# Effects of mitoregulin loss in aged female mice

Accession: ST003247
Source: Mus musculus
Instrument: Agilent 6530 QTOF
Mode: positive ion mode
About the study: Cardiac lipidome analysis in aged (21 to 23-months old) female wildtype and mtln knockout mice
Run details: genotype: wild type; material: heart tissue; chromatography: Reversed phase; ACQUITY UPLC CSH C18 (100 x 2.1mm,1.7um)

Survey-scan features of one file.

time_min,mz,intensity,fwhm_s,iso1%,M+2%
0.73,243.183,7.8e5,6,28,-
0.73,221.170,1.8e5,4,27,-
0.73,521.335,3.3e4,4,30,39
0.74,485.360,8.5e5,7,29,5
0.74,132.076,7.9e5,6,-,-
0.74,441.332,9.4e4,7,26,4
0.74,315.205,8.2e4,9,38,-
0.74,265.196,8.2e4,7,31,-
0.74,263.145,7.9e4,4,11,-
0.74,529.384,6.1e4,7,30,10
0.75,162.112,5.4e5,6,7,1
0.75,229.154,2.1e5,7,12,1
0.75,362.760,1.9e5,8,46,-
0.75,406.786,9.1e4,9,50,-
0.75,256.851,6.5e4,9,3,-
0.77,202.180,1.1e6,6,12,-
0.77,384.773,8.5e5,9,47,-
0.77,768.539,2.2e5,9,43,11
0.77,204.122,2.1e5,6,10,-
0.77,104.106,2.1e5,7,6,-
0.77,346.222,1.7e5,7,18,-
0.77,629.402,1.5e5,9,34,10
0.77,160.132,1.0e5,6,10,-
0.77,302.196,3.9e4,9,18,-
0.77,724.511,3.1e4,9,46,12
0.77,126.021,3.1e4,8,-,-
0.78,246.206,6.8e4,7,15,-
0.78,585.375,3.1e4,9,32,9
0.79,316.212,1.2e6,9,18,2
0.79,360.238,5.5e4,8,21,-
0.79,170.032,4.6e4,10,5,7
0.79,322.213,3.1e4,11,38,-
0.80,123.055,1.1e5,12,8,-
0.80,272.186,5.9e4,9,15,-
0.81,248.222,4.5e5,9,13,-
0.81,456.794,1.2e5,13,53,-
0.81,643.417,4.4e4,11,37,10
0.81,912.580,4.3e4,9,53,16
0.81,637.347,4.1e4,6,32,14
0.82,599.392,8.6e5,9,35,7
0.82,300.200,3.0e5,11,35,-
0.82,460.255,1.2e5,11,23,-
0.82,555.365,6.2e4,9,30,15
0.82,278.186,4.6e4,11,36,-
0.82,336.569,3.2e4,15,60,-
0.84,221.111,2.9e6,9,15,5
0.84,348.211,2.6e5,9,21,8
0.84,504.349,7.3e4,14,61,-
0.84,548.376,3.7e4,16,65,-
0.85,238.100,1.4e6,10,14,33
0.85,526.363,3.5e5,14,64,-
0.85,1051.716,4.2e4,11,62,21
0.85,567.364,3.2e4,10,33,14
0.86,133.076,1.0e5,11,10,-
0.86,351.579,7.4e4,16,35,-
0.87,463.802,4.3e4,16,57,-
0.88,882.571,3.2e5,10,50,14
0.88,743.434,8.7e4,12,40,10
0.88,224.088,7.4e4,10,14,-
0.88,358.258,5.2e4,11,22,-
0.88,372.221,4.1e4,14,40,-
0.90,441.790,6.6e5,11,52,-
0.90,351.244,1.2e5,16,-,-
0.90,419.776,7.3e4,11,50,-
0.90,598.382,7.0e4,21,70,-
0.91,294.862,3.8e4,11,61,-
0.91,421.265,3.1e4,10,28,37
0.92,430.244,3.6e5,9,21,4
0.92,257.183,4.0e4,23,22,-
0.93,513.354,1.1e5,16,-,-
0.93,179.063,4.2e4,9,11,9
0.93,462.245,2.9e4,9,29,-
0.95,399.267,4.2e4,21,11,-
0.95,641.438,4.1e4,10,37,-
1.00,796.532,3.4e4,24,-,-
1.01,513.810,8.9e4,17,20,-
1.01,655.400,5.6e4,11,77,-
1.03,205.080,7.9e5,9,12,5
1.03,713.424,3.2e5,9,37,9
1.03,357.216,8.7e4,10,43,-
1.03,605.392,3.0e4,20,71,-
1.04,389.255,1.7e5,10,68,-
1.04,1165.748,8.2e4,9,67,25
1.04,228.195,6.5e4,10,-,-
1.04,467.348,3.8e4,13,29,-
1.05,583.380,6.1e5,10,69,-
1.05,561.365,6.3e4,10,66,-
1.05,234.178,4.7e4,13,30,-
1.07,430.962,2.9e4,15,12,-
1.08,503.323,3.1e5,21,32,34
1.08,252.166,6.4e4,9,29,-
1.08,698.390,4.3e4,9,43,12
1.10,398.771,5.6e4,18,15,-
1.11,445.638,1.0e5,14,82,-
1.11,668.454,7.1e4,24,15,-
1.12,711.407,3.1e4,8,41,-
1.13,299.121,5.1e4,8,19,7
1.13,462.812,4.7e4,7,55,-
1.14,667.952,8.8e4,25,35,-
1.17,453.168,2.6e5,14,24,10
